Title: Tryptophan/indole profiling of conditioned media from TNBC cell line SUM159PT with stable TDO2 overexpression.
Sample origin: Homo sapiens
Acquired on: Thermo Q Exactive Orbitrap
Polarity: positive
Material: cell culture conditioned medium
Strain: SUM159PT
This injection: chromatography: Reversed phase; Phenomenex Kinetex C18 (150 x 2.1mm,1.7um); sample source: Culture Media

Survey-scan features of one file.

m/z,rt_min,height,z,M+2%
178.949,4.02,3.5e4,-,-
169.122,4.02,2.8e4,-,-
171.006,4.03,5.7e4,-,-
155.003,4.03,5.6e4,-,-
72.937,4.04,1.8e5,-,-
83.063,4.04,4.5e5,-,-
96.961,4.04,2.3e5,-,-
201.991,4.04,1.1e5,-,-
242.034,4.04,1.0e5,-,-
110.030,4.04,1.0e5,-,-
113.968,4.04,8.5e4,-,-
95.545,4.04,6.7e4,-,-
113.518,4.04,6.6e4,-,-
175.492,4.04,4.5e4,-,-
136.076,4.04,4.2e4,-,-
144.065,4.04,4.1e4,-,-
95.047,4.04,3.7e4,-,-
183.985,4.06,1.2e5,-,-
113.959,4.06,7.0e4,-,-
132.035,4.07,2.0e5,-,-
321.987,4.07,2.0e5,-,-
72.937,4.07,1.6e5,-,-
156.993,4.07,1.2e5,-,-
91.504,4.07,3.6e5,-,-
135.992,4.07,3.4e5,-,-
185.115,4.07,2.8e5,-,-
147.970,4.07,1.7e5,-,-
153.011,4.07,1.6e5,-,-
258.886,4.07,1.6e5,-,-
225.987,4.07,1.4e5,-,-
299.912,4.07,1.1e5,-,-
113.959,4.07,1.0e5,-,-
188.997,4.07,1.0e5,-,-
276.896,4.07,1.0e5,-,-
182.977,4.07,8.8e4,-,-
92.503,4.07,7.1e4,-,-
183.981,4.07,6.7e4,-,-
371.445,4.07,4.8e4,-,-
180.159,4.07,4.6e4,-,-
185.023,4.07,4.5e4,-,-
112.985,4.07,3.6e4,-,-
179.014,4.08,3.6e5,-,-
167.982,4.08,1.5e5,-,-
217.998,4.08,1.4e5,-,-
172.996,4.08,1.2e5,-,-
211.004,4.08,1.0e5,-,-
184.485,4.08,8.7e4,-,-
214.003,4.08,8.2e4,-,-
204.024,4.08,7.6e4,-,-
145.929,4.08,6.3e4,-,-
213.435,4.08,5.1e4,-,-
115.017,4.08,4.7e4,-,-
134.045,4.08,4.3e4,-,-
181.996,4.08,4.3e4,-,-
131.023,4.08,4.3e4,-,-
100.932,4.08,3.5e4,-,-
110.016,4.08,4.9e5,-,-
197.992,4.08,4.2e5,-,-
184.961,4.08,1.7e5,-,-
606.919,4.08,1.4e5,-,-
201.008,4.08,1.3e5,-,-
168.484,4.08,1.3e5,-,-
161.003,4.08,1.2e5,-,-
111.016,4.08,9.8e4,-,-
109.989,4.08,9.3e4,-,-
192.990,4.08,8.9e4,-,-
235.932,4.08,7.2e4,-,-
217.954,4.08,5.2e4,-,-
142.123,4.08,3.0e4,-,-
123.049,4.09,1.9e5,-,-
230.982,4.09,1.4e5,-,-
131.118,4.09,1.2e5,-,-
156.976,4.09,6.9e4,-,-
350.932,4.09,6.7e4,-,-
182.993,4.09,6.4e4,-,-
197.001,4.09,6.3e4,-,-
257.944,4.09,6.2e4,-,-
91.009,4.09,5.9e4,-,-
227.011,4.09,5.9e4,-,-
192.159,4.09,5.1e4,-,-
116.107,4.09,4.9e4,-,-
357.448,4.09,4.9e4,-,-
202.029,4.09,4.8e4,-,-
115.039,4.09,4.0e4,-,-
136.062,4.09,2.2e5,-,-
277.965,4.09,1.5e5,-,-
294.862,4.09,9.6e4,-,-
191.993,4.09,5.6e4,-,-
110.016,4.10,4.1e5,-,-
138.991,4.10,2.1e5,-,-
154.985,4.10,2.1e5,-,-
149.966,4.10,5.6e4,-,-
210.024,4.10,5.3e4,-,-
245.993,4.10,4.0e4,-,-
228.986,4.10,1.3e5,-,-
170.469,4.10,8.6e4,-,-
96.961,4.11,2.9e5,-,-
172.993,4.11,6.2e4,-,-
193.930,4.11,3.8e4,-,-
322.489,4.11,3.5e4,-,-
70.958,4.12,4.5e4,-,-
170.977,4.12,3.9e4,-,-
72.937,4.12,1.7e5,-,-
98.509,4.12,9.6e4,-,-
256.445,4.12,7.0e4,-,-
112.956,4.12,6.9e4,-,-
371.949,4.12,6.1e4,-,-
275.888,4.12,4.8e4,-,-
360.904,4.12,4.1e4,-,-
141.979,4.12,3.4e4,-,-
88.968,4.12,3.2e4,-,-
199.180,4.12,2.7e4,-,-
257.443,4.13,3.8e5,-,-
127.967,4.13,3.2e5,-,-
91.505,4.13,2.6e5,-,-
236.938,4.13,2.4e5,-,-
126.955,4.13,2.3e5,-,-
304.891,4.13,1.9e5,-,-
204.967,4.13,1.6e5,-,-
155.974,4.13,1.4e5,-,-
189.997,4.13,9.0e4,-,-
249.970,4.13,8.2e4,-,-
303.058,4.13,6.8e4,-,-
182.993,4.13,6.7e4,-,-
155.001,4.13,6.6e4,-,-
477.832,4.13,6.4e4,-,-
199.997,4.13,5.5e4,-,-
208.943,4.13,4.3e4,-,-
236.930,4.13,4.6e5,2,-
162.002,4.13,1.0e5,-,-
303.883,4.13,8.7e4,-,-
117.934,4.13,8.6e4,-,-
163.998,4.13,7.2e4,-,-
146.961,4.13,6.9e4,-,-
191.956,4.13,3.6e4,-,-
103.955,4.13,3.5e4,-,-
142.967,4.13,3.3e4,-,-
131.022,4.13,3.3e4,-,-
83.517,4.13,2.8e4,-,-
68.993,4.14,5.0e5,-,-
156.966,4.14,3.8e5,-,-
110.017,4.14,3.2e5,-,-
189.959,4.14,1.0e5,-,-
121.971,4.14,5.4e4,-,-
129.536,4.14,4.2e4,-,-
190.003,4.14,4.2e4,-,-
371.445,4.14,3.9e4,-,-
171.005,4.14,3.8e4,-,-
95.545,4.14,3.7e4,-,-
155.002,4.14,3.6e4,-,-
172.990,4.14,3.4e4,-,-
127.073,4.14,3.4e4,-,-
108.015,4.14,3.1e4,-,-
301.473,4.14,1.5e5,-,-
164.995,4.14,7.2e4,-,-
238.927,4.14,4.3e4,-,-
124.044,4.15,4.2e4,-,-
115.968,4.15,2.7e4,-,-
280.162,4.15,3.3e4,-,-
185.023,4.15,3.1e4,-,-
102.030,4.16,4.1e4,-,-
94.546,4.17,1.5e5,-,-
127.075,4.17,2.8e4,-,-
98.508,4.17,1.0e5,-,-
89.002,4.17,4.3e4,-,-
116.962,4.17,3.5e4,-,-
171.985,4.17,3.4e4,-,-
199.996,4.17,3.3e4,-,-
218.984,4.17,2.5e4,-,-
119.081,4.17,2.5e4,-,-
96.961,4.18,2.5e5,-,-
96.515,4.18,2.9e4,-,-
357.951,4.18,2.2e4,-,-
90.507,4.18,3.5e5,-,-
307.405,4.18,6.2e4,-,-
128.971,4.18,5.3e4,-,-
91.008,4.18,3.4e4,-,-
348.947,4.18,3.4e4,-,-
191.956,4.18,3.3e4,-,-
109.515,4.18,2.9e4,-,-
131.969,4.18,2.6e4,-,-
181.993,4.18,2.5e4,-,-
115.964,4.19,5.1e5,-,-
68.993,4.19,3.0e5,-,-
159.962,4.19,1.2e5,-,-
107.517,4.19,1.0e5,-,-
217.954,4.19,4.9e4,-,-
202.029,4.19,3.7e4,-,-
126.536,4.19,2.9e4,-,-
244.998,4.19,2.9e4,-,-
122.060,4.19,2.3e4,-,-
127.075,4.19,2.5e4,-,-
110.016,4.21,2.3e5,-,-
173.000,4.21,2.4e4,-,-
110.016,4.21,2.2e5,-,-
154.984,4.21,1.3e5,-,-
113.960,4.21,9.0e4,-,-
89.504,4.21,4.0e4,-,-
161.050,4.21,2.6e4,-,-
115.050,4.21,2.5e4,-,-
